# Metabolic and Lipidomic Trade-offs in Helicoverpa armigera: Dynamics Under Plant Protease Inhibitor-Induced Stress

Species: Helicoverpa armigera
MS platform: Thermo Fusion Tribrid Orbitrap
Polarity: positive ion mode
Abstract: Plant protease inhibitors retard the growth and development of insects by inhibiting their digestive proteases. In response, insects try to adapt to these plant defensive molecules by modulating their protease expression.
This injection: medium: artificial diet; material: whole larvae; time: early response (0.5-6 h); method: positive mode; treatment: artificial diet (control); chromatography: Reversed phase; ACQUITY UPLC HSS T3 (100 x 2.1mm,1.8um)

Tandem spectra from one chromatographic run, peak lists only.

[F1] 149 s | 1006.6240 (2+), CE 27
#mass/charge, I(rel)
86.0959, 4
104.1064, 38
146.9807, 5
173.4997, 13
184.0721, 88
483.2451, 30
484.2491, 4
502.3254, 12
520.3364, 100
520.3820, 3
542.3181, 47
543.3215, 8

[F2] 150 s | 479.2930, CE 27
#mass/charge, I(rel)
95.0851, 2
264.2387, 2
307.2805, 3
337.2719, 12
338.2750, 100

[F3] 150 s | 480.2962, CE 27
#mass/charge, I(rel)
81.0695, 3
95.0851, 3
308.2929, 48
337.2715, 28
338.2749, 20
339.2777, 100

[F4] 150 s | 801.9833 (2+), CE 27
#mass/charge, I(rel)
86.0961, 5
104.1064, 48
146.9808, 16
173.4986, 7
184.0717, 3
337.2719, 6
359.2539, 4
393.2704, 2
431.2852, 7
483.2450, 87
484.2484, 8
542.3182, 100
543.3209, 12

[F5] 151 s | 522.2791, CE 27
#mass/charge, I(rel)
86.0960, 3
104.1065, 33
105.1098, 11
184.0723, 100
185.0757, 41
186.0765, 28
337.2717, 3
504.3324, 13

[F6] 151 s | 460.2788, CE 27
#mass/charge, I(rel)
155.0099, 100
306.2773, 76
405.8333, 74
405.8634, 77

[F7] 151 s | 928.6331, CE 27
#mass/charge, I(rel)
86.0959, 4
104.1064, 29
184.0721, 100
502.3252, 13
520.3366, 46

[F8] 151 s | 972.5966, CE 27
#mass/charge, I(rel)
86.0957, 5
104.1064, 45
135.9268, 3
138.8683, 3
146.9807, 16
148.8147, 3
148.8272, 4
148.8359, 6
148.8474, 6
148.8579, 6
148.8698, 3
184.0717, 8
284.2831, 3
337.2709, 8
431.2827, 3
453.2672, 7
483.2449, 100
542.3181, 73
666.0834, 3
731.2083, 3
793.4865, 3
956.7482, 3

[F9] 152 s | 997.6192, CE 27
#mass/charge, I(rel)
86.0960, 3
104.1064, 29
184.0721, 100
502.3259, 14
520.3363, 61

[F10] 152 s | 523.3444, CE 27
#mass/charge, I(rel)
86.0960, 4
104.1064, 45
105.1098, 19
106.1099, 3
184.0721, 100
185.0757, 55
186.0764, 62
187.0799, 14
338.2749, 7
462.2042, 3
505.3348, 17
523.3451, 29

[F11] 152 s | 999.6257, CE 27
#mass/charge, I(rel)
86.0959, 3
104.1064, 31
105.1098, 6
184.0721, 100
185.0756, 18
186.0764, 6
337.2709, 5
461.2007, 5
502.3250, 3
503.3289, 8
504.3313, 4
520.3364, 23
521.3395, 32
522.2531, 20
522.3424, 23

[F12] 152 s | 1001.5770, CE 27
#mass/charge, I(rel)
104.1064, 20
184.0174, 3
184.0722, 34
185.0506, 3
185.0755, 5
223.2009, 3
231.0733, 3
284.1308, 3
301.9460, 3
337.2713, 100
339.2867, 11
460.2786, 5
478.2892, 8
482.3216, 6
483.2443, 4
520.3373, 9
522.3431, 7
523.2578, 4
524.2634, 4
543.3218, 4

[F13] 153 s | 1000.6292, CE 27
#mass/charge, I(rel)
104.1064, 38
105.1096, 10
148.8381, 9
148.8501, 6
148.8610, 4
184.0721, 100
185.0757, 21
186.0764, 13
337.2713, 10
338.2752, 5
397.8602, 4
461.2018, 9
462.2053, 5
503.3285, 6
504.3330, 5
520.3386, 11
521.3395, 33
522.2534, 28
522.3412, 22
523.2570, 24
523.3480, 12
914.6658, 4

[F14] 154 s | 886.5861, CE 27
#mass/charge, I(rel)
104.1062, 5
263.2346, 3
306.2768, 3
337.2712, 100
460.2784, 7
478.2906, 4
483.2451, 9
542.3185, 6

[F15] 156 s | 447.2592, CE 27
#mass/charge, I(rel)
91.0571, 9
145.0436, 6
149.0441, 9
167.0547, 9
299.0829, 5
325.9858, 6
344.2240, 65
359.0268, 10
360.0276, 10
361.0233, 39
362.2338, 71
386.2347, 31
403.2611, 9
404.2466, 7
408.8725, 5
447.2586, 100

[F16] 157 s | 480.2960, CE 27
#mass/charge, I(rel)
81.0694, 2
95.0851, 3
265.2415, 2
306.2770, 2
308.2929, 44
337.2713, 28
338.2748, 21
339.2776, 100

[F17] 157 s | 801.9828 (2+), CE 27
#mass/charge, I(rel)
86.0955, 6
104.1064, 45
146.9808, 15
173.4986, 4
184.0714, 3
337.2718, 5
359.2543, 3
431.2844, 2
483.2447, 82
483.2857, 2
484.2494, 8
542.3180, 100
543.3211, 11

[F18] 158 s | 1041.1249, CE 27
#mass/charge, I(rel)
86.0960, 4
104.1064, 34
105.1097, 2
146.9809, 3
184.0721, 100
185.0756, 11
483.2451, 13
502.3258, 6
503.3292, 6
520.3361, 30
521.3395, 31
542.3181, 9

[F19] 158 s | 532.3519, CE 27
#mass/charge, I(rel)
77.9100, 2
104.1062, 4
130.9510, 2
184.0726, 3
188.2327, 2
224.8383, 2
319.1073, 6
330.3385, 3
341.7040, 2
375.1692, 100
407.7068, 3
431.2314, 70
471.1568, 6
487.2940, 32
532.3541, 20

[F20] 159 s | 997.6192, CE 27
#mass/charge, I(rel)
86.0960, 3
104.1064, 24
184.0720, 100
502.3258, 11
520.3361, 50

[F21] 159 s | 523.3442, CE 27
#mass/charge, I(rel)
86.0960, 4
104.1064, 37
105.1097, 16
106.1105, 2
184.0721, 100
185.0756, 51
186.0764, 61
187.0798, 14
337.2716, 2
338.2749, 10
462.2043, 7
505.3347, 15
523.3447, 25

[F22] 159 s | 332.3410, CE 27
#mass/charge, I(rel)
88.0753, 1
106.0857, 1
314.3306, 3
332.3407, 100

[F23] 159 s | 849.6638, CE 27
#mass/charge, I(rel)
86.0960, 2
104.1064, 25
184.0721, 100
502.3256, 11
520.3362, 45

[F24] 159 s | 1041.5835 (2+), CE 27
#mass/charge, I(rel)
86.0959, 3
104.1064, 36
105.1097, 2
146.9810, 6
173.4962, 4
173.5053, 3
184.0721, 37
185.0755, 7
483.2450, 59
484.2484, 4
520.3359, 20
521.3398, 24
522.2520, 6
522.3421, 15
542.3182, 100
543.3216, 7
1041.5696, 2

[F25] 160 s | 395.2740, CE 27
#mass/charge, I(rel)
227.1980, 2
228.2023, 3
395.2740, 100

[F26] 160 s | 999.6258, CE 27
#mass/charge, I(rel)
90.8868, 3
104.1064, 32
105.1098, 4
148.8244, 3
148.8351, 8
148.8470, 9
148.8570, 4
148.8670, 3
184.0720, 100
185.0756, 21
186.0770, 7
337.2719, 13
461.2006, 23
483.2459, 4
503.3305, 7
504.3351, 5
520.3339, 15
521.3400, 29
522.2534, 87
522.3421, 22
584.1946, 4
741.8446, 4

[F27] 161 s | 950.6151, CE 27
#mass/charge, I(rel)
86.0957, 5
104.1064, 31
123.0746, 3
146.9808, 22
179.0415, 3
180.7894, 3
337.2710, 10
365.9279, 3
430.4942, 3
477.1739, 3
483.2448, 100
483.4889, 4
542.3181, 79
632.4088, 3
718.2862, 3

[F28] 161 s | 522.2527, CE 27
#mass/charge, I(rel)
86.0960, 3
104.1065, 27
105.1098, 8
184.0722, 100
185.0757, 39
186.0764, 28
337.2715, 8
461.2012, 5
504.3322, 10
522.2534, 5

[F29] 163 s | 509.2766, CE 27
#mass/charge, I(rel)
86.0958, 1
104.1064, 4
105.1096, 1
184.0721, 44
185.0755, 12
337.2713, 2
453.2137, 4
491.3311, 2
509.2756, 100

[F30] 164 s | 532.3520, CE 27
#mass/charge, I(rel)
184.0728, 2
319.1068, 5
375.1694, 100
431.2318, 80
431.2654, 4
471.1566, 2
487.2943, 35
532.3527, 23

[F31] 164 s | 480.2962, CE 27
#mass/charge, I(rel)
81.0693, 2
95.0850, 3
308.2930, 44
337.2715, 27
338.2747, 20
339.2777, 100

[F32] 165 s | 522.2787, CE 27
#mass/charge, I(rel)
86.0961, 3
104.1065, 24
105.1098, 7
184.0722, 100
185.0757, 39
186.0765, 28
337.2715, 9
461.2012, 5
504.3324, 9

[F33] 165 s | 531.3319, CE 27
#mass/charge, I(rel)
80.9520, 27
104.1060, 37
117.9693, 24
133.1001, 66
134.1038, 37
146.9808, 39
148.8183, 25
148.8303, 39
148.8410, 78
148.8526, 52
148.8633, 24
148.8741, 33
149.0952, 34
279.1036, 26
279.2986, 26
472.2486, 100
531.3264, 75

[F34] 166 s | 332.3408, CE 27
#mass/charge, I(rel)
88.0752, 1
106.0857, 1
314.3304, 3
332.3406, 100

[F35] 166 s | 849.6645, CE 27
#mass/charge, I(rel)
86.0958, 3
104.1065, 16
184.0721, 100
502.3261, 10
509.2755, 12
520.3361, 40
666.4372, 2

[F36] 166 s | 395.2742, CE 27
#mass/charge, I(rel)
227.1994, 1
228.2026, 3
395.2740, 100

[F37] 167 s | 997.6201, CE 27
#mass/charge, I(rel)
79.8766, 2
104.1065, 17
184.0721, 100
409.7969, 3
502.3252, 10
520.3361, 39

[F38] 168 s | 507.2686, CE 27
#mass/charge, I(rel)
228.2304, 1
229.2337, 1
359.1799, 2
366.2697, 1
376.1740, 1
377.1762, 2
378.1786, 3
433.2385, 1
434.2412, 1
490.3041, 1
507.2684, 100

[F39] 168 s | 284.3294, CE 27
#mass/charge, I(rel)
284.2921, 1
284.3292, 100

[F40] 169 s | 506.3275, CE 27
#mass/charge, I(rel)
86.9085, 3
88.0388, 4
110.9530, 3
148.8206, 3
148.8305, 5
148.8421, 9
148.8523, 5
148.8622, 3
151.1149, 3
219.1733, 18
228.2306, 58
320.1106, 5
321.1132, 6
334.3086, 3
365.2665, 11
369.4397, 3
375.1697, 11
376.1728, 61
377.1756, 100
432.2357, 23
433.2383, 69
489.3000, 43

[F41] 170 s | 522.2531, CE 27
#mass/charge, I(rel)
86.0960, 3
104.1064, 23
105.1097, 7
167.9787, 3
184.0721, 100
185.0756, 41
186.0764, 26
337.2713, 14
461.2010, 7
504.3319, 9
522.2532, 10

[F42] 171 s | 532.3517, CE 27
#mass/charge, I(rel)
319.1067, 6
373.2070, 2
375.1694, 100
405.9488, 2
431.2314, 78
471.1565, 2
487.2939, 33
532.3519, 19

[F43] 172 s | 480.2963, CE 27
#mass/charge, I(rel)
81.0694, 3
95.0850, 4
109.1004, 2
308.2926, 57
337.2712, 28
338.2745, 21
339.2776, 100

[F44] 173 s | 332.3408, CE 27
#mass/charge, I(rel)
88.0750, 1
106.0855, 1
314.3306, 3
332.3407, 100

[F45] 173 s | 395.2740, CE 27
#mass/charge, I(rel)
190.8297, 1
227.1986, 1
228.2024, 3
335.1871, 1
395.2740, 100

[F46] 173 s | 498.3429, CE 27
#mass/charge, I(rel)
184.0722, 100
185.0756, 42
186.0764, 31
480.3322, 3
498.3423, 3

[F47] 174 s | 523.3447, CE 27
#mass/charge, I(rel)
86.0959, 4
88.0387, 3
104.1064, 31
105.1097, 10
106.1104, 3
167.9786, 4
178.9334, 2
184.0721, 100
185.0756, 53
186.0764, 64
187.0798, 17
337.2716, 5
338.2749, 28
341.2050, 3
359.1798, 7
375.1759, 2
408.8522, 2
462.2043, 11
505.3349, 10
523.3406, 21

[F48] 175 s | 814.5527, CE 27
#mass/charge, I(rel)
86.0960, 7
146.9809, 36
313.2716, 16
459.2451, 100
518.3183, 96

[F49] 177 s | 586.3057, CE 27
#mass/charge, I(rel)
86.0960, 9
146.9808, 37
313.2715, 19
459.2451, 100
518.3182, 94

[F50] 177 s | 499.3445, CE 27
#mass/charge, I(rel)
86.0959, 2
184.0721, 100
185.0756, 58
186.0764, 65
187.0799, 16
481.3352, 4
499.3439, 3

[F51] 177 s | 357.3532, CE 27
#mass/charge, I(rel)
88.0753, 1
106.0857, 1
339.3426, 3
357.3531, 100

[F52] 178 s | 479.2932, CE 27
#mass/charge, I(rel)
95.0851, 2
307.2803, 3
337.2715, 12
338.2748, 100

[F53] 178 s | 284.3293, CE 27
#mass/charge, I(rel)
284.2920, 1
284.3291, 100

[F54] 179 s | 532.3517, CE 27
#mass/charge, I(rel)
91.9222, 5
113.8954, 4
114.9736, 4
120.8989, 5
319.1072, 6
375.1696, 100
393.1474, 6
409.0005, 5
431.2317, 76
484.6544, 5
487.2940, 36
501.3832, 5
532.3521, 21

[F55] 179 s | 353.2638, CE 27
#mass/charge, I(rel)
76.0816, 2
111.0798, 2
147.0795, 16
171.8702, 2
209.1157, 4
237.1109, 9
293.2093, 2
353.2639, 100

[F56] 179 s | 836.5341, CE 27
#mass/charge, I(rel)
86.0957, 5
104.1063, 5
140.0517, 3
146.9809, 41
313.2709, 18
349.6509, 3
377.4648, 3
405.7621, 3
406.4118, 2
415.4019, 3
437.2007, 6
459.2451, 95
474.9331, 3
507.2686, 3
518.3182, 100
560.6721, 3
571.8510, 4
663.9659, 3
815.0578, 3

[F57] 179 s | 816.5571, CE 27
#mass/charge, I(rel)
84.0800, 4
84.9199, 3
86.0958, 12
89.9220, 4
104.1061, 4
132.0152, 4
146.9809, 54
184.0719, 6
200.0465, 4
286.3087, 6
313.2721, 21
314.2746, 10
330.3340, 6
459.2087, 6
459.2450, 100
460.2487, 59
461.2505, 41
518.3176, 93
519.3214, 50
520.3243, 45
761.6959, 4

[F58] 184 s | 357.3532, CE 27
#mass/charge, I(rel)
88.0753, 1
106.0857, 1
339.3428, 3
357.3532, 100

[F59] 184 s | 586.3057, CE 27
#mass/charge, I(rel)
86.0961, 8
146.9809, 36
313.2715, 19
459.2453, 100
518.3183, 89

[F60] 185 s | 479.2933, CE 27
#mass/charge, I(rel)
81.0696, 2
95.0850, 3
264.2383, 2
307.2793, 4
337.2713, 13
338.2748, 100
